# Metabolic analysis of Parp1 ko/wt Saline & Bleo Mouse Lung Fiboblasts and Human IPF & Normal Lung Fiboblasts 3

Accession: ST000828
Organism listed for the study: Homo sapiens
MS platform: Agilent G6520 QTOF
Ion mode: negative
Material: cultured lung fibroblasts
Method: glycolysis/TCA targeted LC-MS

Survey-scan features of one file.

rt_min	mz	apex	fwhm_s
3.05	299.006	7.1e2	11
3.05	257.924	5.2e2	17
3.06	312.906	7.2e2	13
3.06	138.019	5.4e2	7
3.06	303.231	5.4e2	34
3.08	386.819	6.0e2	17
3.08	312.909	5.7e2	31
3.10	242.175	7.7e2	19
3.11	417.072	9.9e2	37
3.11	293.174	7.9e2	9
3.11	274.050	7.8e2	21
3.11	115.039	6.9e2	8
3.11	725.520	5.7e2	8
3.11	249.971	4.7e2	7
3.13	449.098	6.4e2	35
3.15	210.931	9.3e2	51
3.15	332.916	6.3e2	23
3.15	757.979	6.1e2	25
3.15	250.034	5.9e2	11
3.15	984.972	5.3e2	7
3.16	332.912	8.6e2	8
3.16	603.961	8.0e2	9
3.16	340.990	7.4e2	13
3.16	279.231	6.6e2	11
3.16	195.027	6.0e2	11
3.16	345.007	5.9e2	30
3.16	1034.988	5.8e2	30
3.16	225.077	5.4e2	11
3.16	177.035	4.7e2	6
3.18	130.086	6.9e2	56
3.18	171.101	6.2e2	13
3.18	173.955	5.1e2	4
3.20	380.997	6.7e2	5
3.20	1036.069	4.6e2	16
3.21	330.917	1.1e3	63
3.21	136.890	7.5e2	28
3.21	257.925	6.6e2	11
3.23	330.919	9.5e2	10
3.23	150.933	8.7e2	17
3.23	286.102	5.1e2	11
3.23	469.944	4.8e2	4
3.25	345.086	4.8e2	24
3.28	693.969	1.1e3	43
3.28	978.977	9.7e2	47
3.28	174.988	7.5e2	8
3.28	999.016	7.1e2	12
3.28	984.995	5.8e2	9
3.28	142.019	5.4e2	7
3.28	234.007	4.8e2	11
3.30	1007.994	9.9e2	43
3.30	479.185	8.3e2	11
3.30	305.246	6.5e2	42
3.30	152.934	6.1e2	34
3.30	409.313	5.7e2	4
3.30	250.038	5.1e2	9
3.30	150.936	4.9e2	6
3.31	413.230	9.0e2	14
3.31	387.016	5.7e2	18
3.31	429.001	4.8e2	13
3.31	963.003	4.8e2	9
3.33	299.001	8.8e2	46
3.33	994.024	6.4e2	72
3.33	593.978	6.3e2	23
3.35	249.974	7.1e2	19
3.35	593.971	4.8e2	12
3.36	267.233	4.6e2	7
3.38	469.938	5.4e2	11
3.40	388.819	6.1e2	16
3.40	1036.056	4.8e2	8
3.40	230.987	4.8e2	16
3.43	242.176	6.8e2	11
3.43	177.038	6.1e2	17
3.43	365.024	4.9e2	11
3.45	298.997	7.9e2	7
3.45	215.034	7.3e2	10
3.45	274.053	6.6e2	12
3.45	92.927	6.2e2	19
3.45	725.531	6.0e2	17
3.45	257.922	5.2e2	10
3.45	503.966	5.0e2	14
3.46	999.012	6.2e2	12
3.46	101.020	5.7e2	15
3.46	185.152	5.0e2	7
3.46	422.985	5.0e2	11
3.48	223.019	8.1e2	24
3.48	332.916	5.5e2	29
3.48	1006.978	5.5e2	35
3.49	757.981	5.8e2	15
3.51	481.963	7.1e2	43
3.51	174.988	7.0e2	4
3.51	279.233	6.1e2	58
3.51	150.931	6.0e2	14
3.51	181.002	5.8e2	17
3.51	332.912	5.6e2	7
3.51	989.008	4.7e2	7
3.53	129.090	9.1e2	59
3.54	215.030	6.9e2	6
3.54	653.300	5.1e2	12
3.58	339.198	8.4e2	17
3.58	984.991	6.4e2	16
3.58	262.060	5.2e2	28
3.58	194.907	5.0e2	6
3.58	1080.011	4.6e2	24
3.59	271.087	8.1e2	16
3.61	299.004	1.0e3	9
3.61	340.989	5.7e2	7
3.61	274.050	5.6e2	23
3.61	242.179	4.8e2	9
3.64	387.018	6.6e2	10
3.66	312.908	6.5e2	10
3.66	118.969	5.8e2	4
3.68	999.018	9.3e2	17
3.68	136.892	8.8e2	6
3.68	345.089	5.8e2	6
3.68	232.926	5.4e2	15
3.68	365.028	5.4e2	16
3.68	201.038	4.6e2	15
3.69	443.138	6.6e2	50
3.69	225.078	5.9e2	45
3.69	982.302	5.1e2	10
3.71	177.040	6.8e2	8
3.71	150.935	6.4e2	8
3.71	211.066	6.0e2	42
3.73	299.000	8.9e2	33
3.73	429.124	8.5e2	25
3.73	709.939	6.6e2	33
3.74	94.926	5.1e2	6
3.74	367.356	4.7e2	15
3.76	330.921	1.0e3	27
3.76	603.958	1.0e3	79
3.76	305.250	7.0e2	11
3.76	828.988	6.0e2	55
3.76	1010.015	4.6e2	42
3.78	593.971	5.9e2	24
3.79	1080.021	4.9e2	9
3.81	187.097	6.0e2	13
3.81	340.329	5.1e2	10
3.84	305.244	4.7e2	12
3.86	429.120	9.2e2	32
3.86	269.245	7.1e2	43
3.86	481.966	5.8e2	30
3.86	197.807	4.7e2	47
3.86	1036.067	4.6e2	41
3.88	1007.991	7.4e2	8
3.88	242.176	6.7e2	25
3.88	152.933	6.2e2	14
3.88	354.850	5.4e2	8
3.88	230.985	4.6e2	9
3.88	293.176	4.6e2	13
3.89	332.912	5.1e2	6
3.89	232.923	5.0e2	14
3.91	150.933	7.2e2	16
3.91	345.087	6.2e2	16
3.93	177.038	6.2e2	16
3.94	347.006	7.4e2	8
3.94	142.019	5.6e2	33
3.94	312.040	5.2e2	16
3.96	427.123	8.6e2	32
3.96	271.087	5.4e2	5
3.96	273.148	5.3e2	6
3.96	297.148	5.0e2	10
3.96	388.814	4.7e2	7
3.98	1046.005	9.1e2	83
3.98	312.295	7.5e2	9
3.98	151.053	7.2e2	18
3.98	305.248	7.0e2	23
3.98	1005.007	6.3e2	61
3.98	985.002	5.8e2	10
3.98	1006.971	5.5e2	14
3.99	1031.014	1.0e3	148
3.99	709.940	6.7e2	104
3.99	994.030	5.6e2	42
4.01	269.244	7.7e2	6
4.01	603.955	7.3e2	7
4.01	271.085	6.5e2	22
4.01	391.019	4.8e2	20
4.03	171.101	6.2e2	32
4.03	1080.007	5.1e2	14
4.03	429.011	5.1e2	18
4.03	332.918	5.0e2	8
4.04	274.049	6.7e2	8
4.04	380.989	6.0e2	42
4.07	341.227	5.7e2	9
4.09	92.927	4.6e2	26
4.11	365.266	1.1e3	18
4.11	89.024	8.1e2	51
4.11	194.902	4.7e2	8
4.12	347.012	7.9e2	11
4.14	235.177	1.0e3	17
4.14	152.931	7.1e2	18
4.14	509.348	5.4e2	19
4.14	136.932	4.7e2	11
4.16	286.101	8.9e2	26
4.16	417.070	8.6e2	39
4.16	210.931	7.0e2	34
4.16	142.020	5.7e2	31
4.16	391.014	5.5e2	10
4.16	230.983	5.1e2	12
4.17	249.150	9.6e2	16
4.17	495.334	6.0e2	13
